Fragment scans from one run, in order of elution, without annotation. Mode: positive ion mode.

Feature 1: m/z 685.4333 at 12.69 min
124.0896:12
148.9880:16
164.9026:14
166.1071:14
226.9494:13
228.2059:14
239.0557:21
245.0762:12
284.9974:13
344.2247:12
351.2602:15
366.9901:14
438.9682:14
443.0006:12
443.1805:13
457.7480:12
485.2048:12
493.3479:12
598.8042:12
631.5634:13
683.4342:14
685.4307:100

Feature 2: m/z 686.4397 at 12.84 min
154.0482:38
191.0757:42
195.0695:40
200.1268:42
214.1108:45
216.9210:42
239.0526:41
241.0545:41
241.0789:38
242.0678:44
254.9996:53
261.0695:36
313.1340:37
315.1528:37
316.1982:45
343.2161:48
347.1344:38
382.0395:40
473.5686:42
554.9612:40
683.5670:36
686.4359:100

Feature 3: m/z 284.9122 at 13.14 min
81.0744:68
90.9812:100
96.0981:95
99.9730:79
103.0772:79
109.1060:76
111.1229:76
142.1613:74
150.1142:93
156.0558:86
168.0452:67
173.0865:71
188.0841:67
213.1090:79
218.1234:75
228.1200:70
229.1660:72
233.9025:91
240.2330:99
241.2775:70
267.1171:74
283.1872:74

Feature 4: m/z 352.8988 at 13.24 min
107.0682:8
111.0535:9
111.1185:11
124.0918:28
140.1442:11
148.0926:21
149.1340:10
172.0859:10
216.9273:10
226.9565:11
230.1424:100
231.1475:11
242.8570:9
246.1860:10
270.0647:11
271.0455:8
278.1306:10
283.2525:8
286.1840:10
307.2419:10
309.1682:10
337.1300:9

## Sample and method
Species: Mus musculus
MS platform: maXis
Sample: extract: methanol-water (1:1); sex: female; method: extraction methanol-water (1:1); C18 positive ESI; health: healthy; genotype: specific pathogen free
Dataset: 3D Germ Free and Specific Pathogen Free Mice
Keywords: mouse
Repository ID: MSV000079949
